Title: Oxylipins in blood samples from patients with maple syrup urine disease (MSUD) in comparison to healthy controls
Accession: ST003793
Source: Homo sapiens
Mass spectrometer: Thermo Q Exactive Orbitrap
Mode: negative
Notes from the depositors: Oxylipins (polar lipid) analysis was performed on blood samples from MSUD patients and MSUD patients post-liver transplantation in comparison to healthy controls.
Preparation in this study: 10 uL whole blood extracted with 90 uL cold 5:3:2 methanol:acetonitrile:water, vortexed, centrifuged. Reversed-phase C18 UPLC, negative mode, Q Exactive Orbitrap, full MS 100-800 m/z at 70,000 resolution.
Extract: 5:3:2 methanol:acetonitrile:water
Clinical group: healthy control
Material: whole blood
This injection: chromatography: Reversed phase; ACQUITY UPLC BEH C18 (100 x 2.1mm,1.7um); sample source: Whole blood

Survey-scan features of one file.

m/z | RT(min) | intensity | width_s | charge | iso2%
122.023 | 0.94 | 1.1e5 | 12 | - | -
658.069 | 0.94 | 1.1e5 | 2 | - | -
359.990 | 0.94 | 9.8e4 | 13 | - | -
173.056 | 0.94 | 9.2e4 | 3 | - | -
171.067 | 0.95 | 4.0e5 | 21 | - | -
308.978 | 0.95 | 3.2e5 | 24 | - | -
174.066 | 0.95 | 2.7e5 | 13 | - | -
609.955 | 0.95 | 2.7e5 | 26 | - | -
445.006 | 0.95 | 2.7e5 | 12 | - | -
233.104 | 0.95 | 2.4e5 | 23 | - | -
216.909 | 0.95 | 2.3e5 | 51 | - | -
165.077 | 0.95 | 2.2e5 | 21 | - | -
441.962 | 0.95 | 1.8e5 | 25 | - | -
594.877 | 0.95 | 1.6e5 | 14 | - | -
559.068 | 0.95 | 1.3e5 | 8 | - | -
204.089 | 0.95 | 1.3e5 | 4 | - | -
506.992 | 0.95 | 9.4e4 | 6 | - | -
216.918 | 0.95 | 2.2e5 | 27 | - | -
134.071 | 0.95 | 2.2e5 | 25 | - | -
186.078 | 0.95 | 2.1e5 | 21 | - | -
198.078 | 0.95 | 1.5e5 | 19 | - | -
427.006 | 0.95 | 1.3e5 | 7 | - | -
195.088 | 0.95 | 1.3e5 | 26 | - | -
249.099 | 0.95 | 1.1e5 | 4 | - | -
688.998 | 0.96 | 1.9e5 | 18 | - | -
151.039 | 0.96 | 1.7e5 | 22 | - | -
496.044 | 0.96 | 1.3e5 | 22 | - | -
260.115 | 0.96 | 1.1e5 | 3 | - | -
263.115 | 0.96 | 1.1e5 | 11 | - | -
117.044 | 0.96 | 1.0e5 | 4 | - | -
429.011 | 0.96 | 9.8e4 | 5 | - | -
634.131 | 0.96 | 8.4e4 | 4 | - | -
274.131 | 0.96 | 7.0e4 | 3 | - | -
579.027 | 0.96 | 1.6e5 | 25 | - | -
264.965 | 0.96 | 1.3e5 | 19 | - | -
331.996 | 0.96 | 9.7e4 | 6 | - | -
436.955 | 0.96 | 9.3e4 | 3 | - | -
369.022 | 0.97 | 2.6e5 | 17 | - | -
194.927 | 0.97 | 1.8e5 | 24 | - | -
264.963 | 0.97 | 1.1e5 | 2 | - | -
141.066 | 0.97 | 4.4e5 | 63 | - | -
222.088 | 0.97 | 2.8e5 | 25 | - | -
156.066 | 0.97 | 2.4e5 | 54 | - | -
329.030 | 0.97 | 2.3e5 | 21 | - | -
201.088 | 0.97 | 2.2e5 | 56 | - | -
210.088 | 0.97 | 2.0e5 | 27 | - | -
152.001 | 0.97 | 1.5e5 | 52 | - | -
181.061 | 0.97 | 1.2e5 | 25 | - | -
488.171 | 0.97 | 9.4e4 | 3 | - | -
220.109 | 0.98 | 2.5e5 | 22 | - | -
235.120 | 0.98 | 2.0e5 | 22 | - | -
245.104 | 0.98 | 1.3e5 | 16 | - | -
131.060 | 0.98 | 1.1e5 | 7 | - | -
161.071 | 0.98 | 9.8e4 | 2 | - | -
215.103 | 0.98 | 9.7e4 | 9 | - | -
122.071 | 0.98 | 9.4e4 | 6 | - | -
360.971 | 0.99 | 5.6e5 | 36 | - | -
158.977 | 0.99 | 5.5e5 | 6 | - | -
362.920 | 0.99 | 1.9e5 | 37 | - | -
206.967 | 0.99 | 1.4e5 | 34 | - | -
291.070 | 0.99 | 1.2e5 | 5 | - | -
327.936 | 0.99 | 1.2e5 | 7 | - | -
428.027 | 0.99 | 1.1e5 | 27 | - | -
248.140 | 0.99 | 1.1e5 | 4 | - | -
238.120 | 0.99 | 1.0e5 | 9 | - | -
412.138 | 0.99 | 1.0e5 | 2 | - | -
354.133 | 0.99 | 1.0e5 | 3 | - | -
213.124 | 0.99 | 1.0e5 | 6 | - | -
180.921 | 0.99 | 8.1e4 | 4 | - | -
404.150 | 1.00 | 1.8e5 | 5 | - | -
202.098 | 1.00 | 1.6e5 | 26 | - | -
154.050 | 1.00 | 1.3e5 | 60 | - | -
264.937 | 1.00 | 1.3e5 | 46 | - | -
193.098 | 1.00 | 1.2e5 | 53 | - | -
264.940 | 1.00 | 1.2e5 | 30 | - | -
631.937 | 1.00 | 1.0e5 | 6 | - | -
232.109 | 1.00 | 8.7e4 | 4 | - | -
246.941 | 1.00 | 2.8e5 | 47 | - | -
168.113 | 1.00 | 2.1e5 | 58 | - | -
240.004 | 1.00 | 1.8e5 | 7 | - | -
312.004 | 1.00 | 1.1e5 | 3 | - | -
153.039 | 1.00 | 1.1e5 | 35 | - | -
136.039 | 1.00 | 1.0e5 | 86 | - | -
223.120 | 1.00 | 1.0e5 | 10 | - | -
294.146 | 1.00 | 8.7e4 | 5 | - | -
353.840 | 1.00 | 7.4e4 | 2 | - | -
302.005 | 1.01 | 1.1e5 | 3 | - | -
204.027 | 1.01 | 1.1e5 | 3 | - | -
301.995 | 1.01 | 8.9e4 | 3 | - | -
250.033 | 1.02 | 3.5e5 | 7 | - | -
128.958 | 1.02 | 1.9e5 | 21 | - | -
152.071 | 1.02 | 1.8e5 | 9 | - | -
242.104 | 1.02 | 1.3e5 | 8 | - | -
206.043 | 1.02 | 9.9e4 | 3 | - | -
122.060 | 1.02 | 9.6e4 | 4 | - | -
143.081 | 1.02 | 2.3e5 | 56 | - | -
204.114 | 1.02 | 1.4e5 | 59 | - | -
111.044 | 1.02 | 9.3e4 | 8 | - | -
368.148 | 1.03 | 5.5e5 | 3 | - | -
240.051 | 1.03 | 3.9e5 | 3 | - | -
